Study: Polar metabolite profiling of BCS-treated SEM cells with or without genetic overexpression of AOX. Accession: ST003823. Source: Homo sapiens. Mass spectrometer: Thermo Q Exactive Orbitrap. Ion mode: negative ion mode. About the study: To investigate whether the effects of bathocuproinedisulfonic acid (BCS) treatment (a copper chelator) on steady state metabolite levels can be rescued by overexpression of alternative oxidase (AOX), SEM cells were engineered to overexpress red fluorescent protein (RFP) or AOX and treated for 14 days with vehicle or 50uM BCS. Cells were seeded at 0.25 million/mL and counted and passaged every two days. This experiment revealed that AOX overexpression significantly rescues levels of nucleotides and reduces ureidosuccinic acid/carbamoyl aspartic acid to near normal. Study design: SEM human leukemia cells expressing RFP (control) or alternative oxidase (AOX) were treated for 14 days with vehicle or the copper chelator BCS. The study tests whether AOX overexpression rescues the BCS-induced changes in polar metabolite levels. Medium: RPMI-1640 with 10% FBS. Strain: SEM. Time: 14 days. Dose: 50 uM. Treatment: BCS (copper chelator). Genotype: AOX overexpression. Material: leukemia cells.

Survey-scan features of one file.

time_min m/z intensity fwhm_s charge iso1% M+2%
5.33 395.924 2.2e6 23 - - -
5.33 200.017 1.7e7 104 - - -
5.33 138.968 1.6e6 7 - - -
5.36 277.975 4.4e6 104 - - -
5.36 795.940 3.2e6 34 - - -
5.36 234.969 1.9e6 11 - - -
5.36 352.980 1.8e6 22 - - -
5.36 123.986 1.8e6 44 - - -
5.38 306.949 1.9e6 92 - - -
5.38 394.944 2.2e7 7 - - -
5.38 226.008 3.8e6 91 - - -
5.41 189.991 1.6e6 9 - - -
5.43 139.989 1.6e7 10 - - -
5.43 245.981 8.7e6 93 - - -
5.43 171.987 6.4e6 111 - - -
5.43 261.995 4.4e6 82 - - -
5.47 398.965 5.7e6 40 - - -
5.47 258.003 3.9e6 9 - - -
5.47 257.865 2.2e6 6 - - -
5.47 261.205 2.2e6 108 - - -
5.48 306.985 3.8e8 105 - - -
5.48 260.992 2.9e7 101 - - -
5.48 87.885 1.9e7 12 - - -
5.48 155.992 8.8e6 97 - - -
5.48 87.883 5.3e6 10 - - -
5.48 198.002 2.8e6 18 - - -
5.48 173.006 1.8e6 7 - - -
5.50 257.959 5.4e6 4 - - -
5.50 396.021 2.2e6 67 - - -
5.50 174.984 8.6e6 108 - - -
5.50 308.990 6.0e6 101 - - -
5.50 162.002 3.7e6 107 - - -
5.50 201.021 2.4e6 82 - - -
5.50 112.987 1.8e6 25 - - -
5.50 205.974 1.7e6 7 - - -
5.50 124.987 1.6e6 21 - - -
5.50 243.987 1.5e6 10 - - -
5.50 228.997 1.5e6 7 - - -
5.50 78.905 1.4e6 91 - - -
5.53 395.967 4.0e8 99 - - -
